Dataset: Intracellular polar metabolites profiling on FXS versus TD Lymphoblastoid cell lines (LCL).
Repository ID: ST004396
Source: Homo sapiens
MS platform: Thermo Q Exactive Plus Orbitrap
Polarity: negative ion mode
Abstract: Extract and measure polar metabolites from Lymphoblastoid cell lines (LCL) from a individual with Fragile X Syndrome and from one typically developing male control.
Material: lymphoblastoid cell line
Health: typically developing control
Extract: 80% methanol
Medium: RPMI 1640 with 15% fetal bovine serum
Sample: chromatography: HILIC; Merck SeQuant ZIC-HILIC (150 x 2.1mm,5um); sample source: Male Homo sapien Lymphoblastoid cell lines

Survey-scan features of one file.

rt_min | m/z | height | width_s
2.17 | 221.082 | 1.4e6 | 7
2.19 | 333.092 | 4.8e5 | 6
2.21 | 143.107 | 1.1e6 | 23
2.23 | 211.097 | 1.6e6 | 10
2.26 | 213.113 | 1.5e6 | 7
2.28 | 307.113 | 2.6e6 | 7
2.28 | 167.107 | 9.0e5 | 9
2.29 | 242.176 | 3.4e6 | 7
2.31 | 199.116 | 7.3e5 | 11
2.35 | 171.102 | 8.7e5 | 14
2.38 | 129.091 | 2.0e6 | 82
2.38 | 207.012 | 6.8e5 | 7
2.38 | 373.151 | 5.7e5 | 6
2.40 | 93.033 | 1.3e6 | 65
2.41 | 285.127 | 7.0e6 | 5
2.43 | 163.061 | 1.4e6 | 6
2.43 | 149.060 | 9.0e5 | 7
2.43 | 129.055 | 7.0e5 | 9
2.43 | 157.086 | 6.5e5 | 7
2.43 | 360.240 | 6.4e5 | 4
2.43 | 185.081 | 6.3e5 | 7
2.43 | 178.026 | 4.9e5 | 13
2.43 | 297.135 | 4.5e7 | 5
2.43 | 526.166 | 2.5e6 | 4
2.43 | 343.140 | 1.7e6 | 5
2.43 | 333.112 | 9.0e5 | 5
2.43 | 415.068 | 8.1e5 | 4
2.43 | 603.263 | 5.7e5 | 7
2.43 | 313.130 | 4.8e5 | 4
2.45 | 115.075 | 3.6e6 | 88
2.45 | 109.040 | 2.6e6 | 73
2.45 | 213.964 | 1.1e6 | 9
2.45 | 131.035 | 7.9e5 | 9
2.45 | 112.984 | 7.6e5 | 9
2.45 | 136.051 | 6.4e5 | 11
2.45 | 118.040 | 5.9e5 | 9
2.45 | 130.040 | 5.8e5 | 9
2.45 | 75.007 | 5.2e5 | 83
2.45 | 187.097 | 4.8e5 | 9
2.45 | 283.119 | 6.2e5 | 10
2.52 | 135.044 | 7.7e6 | 23
2.54 | 357.062 | 7.4e5 | 14
2.57 | 136.048 | 7.2e5 | 23
2.59 | 171.011 | 2.9e6 | 12
2.62 | 192.066 | 2.5e6 | 29
2.64 | 149.000 | 6.7e5 | 12
2.69 | 106.040 | 7.7e6 | 19
2.69 | 83.024 | 2.2e6 | 25
2.88 | 209.045 | 5.0e5 | 30
2.91 | 106.040 | 6.0e6 | 6
2.95 | 98.948 | 3.2e6 | 7
2.95 | 100.945 | 1.1e6 | 7
2.95 | 94.979 | 8.2e5 | 30
2.95 | 101.060 | 7.8e5 | 23
3.00 | 149.000 | 8.3e5 | 17
3.03 | 115.075 | 2.8e6 | 16
3.05 | 83.024 | 2.3e6 | 12
3.05 | 93.033 | 1.4e6 | 157
3.05 | 190.054 | 1.1e6 | 29
3.05 | 82.029 | 7.7e5 | 9
3.12 | 121.028 | 1.6e6 | 33
3.12 | 101.060 | 6.3e5 | 7
3.15 | 135.011 | 1.7e6 | 14
3.17 | 91.029 | 7.2e5 | 7
3.20 | 82.028 | 7.3e5 | 9
3.32 | 106.040 | 6.7e6 | 9
3.32 | 176.038 | 8.5e5 | 25
3.39 | 89.023 | 1.2e6 | 143
3.39 | 91.029 | 7.6e5 | 17
3.39 | 75.007 | 4.8e5 | 12
3.41 | 183.066 | 5.5e5 | 13
3.44 | 122.024 | 2.8e6 | 183
3.49 | 106.040 | 5.8e6 | 7
3.51 | 129.055 | 5.7e5 | 16
3.53 | 129.091 | 1.3e6 | 45
3.53 | 166.053 | 9.1e5 | 32
3.63 | 106.040 | 5.7e6 | 14
3.70 | 133.991 | 8.8e5 | 13
3.80 | 91.029 | 9.6e5 | 19
3.80 | 134.035 | 8.1e5 | 7
3.87 | 136.050 | 5.8e5 | 4
3.90 | 83.024 | 2.5e6 | 58
3.90 | 82.028 | 7.8e5 | 53
3.90 | 75.007 | 5.2e5 | 32
3.94 | 256.003 | 7.9e5 | 12
3.99 | 129.091 | 1.3e6 | 14
4.02 | 94.979 | 9.5e5 | 67
4.04 | 91.029 | 1.1e6 | 19
4.04 | 136.050 | 7.1e5 | 12
4.04 | 118.040 | 6.0e5 | 26
4.09 | 89.023 | 1.1e6 | 4
4.14 | 73.028 | 4.9e5 | 228
4.18 | 75.007 | 5.0e5 | 9
4.23 | 441.210 | 5.1e6 | 17
4.23 | 87.007 | 5.5e5 | 21
4.25 | 220.101 | 6.8e7 | 20
4.25 | 115.075 | 3.2e6 | 60
4.25 | 122.024 | 2.4e6 | 6
4.25 | 129.091 | 1.3e6 | 11
4.25 | 89.023 | 1.2e6 | 13
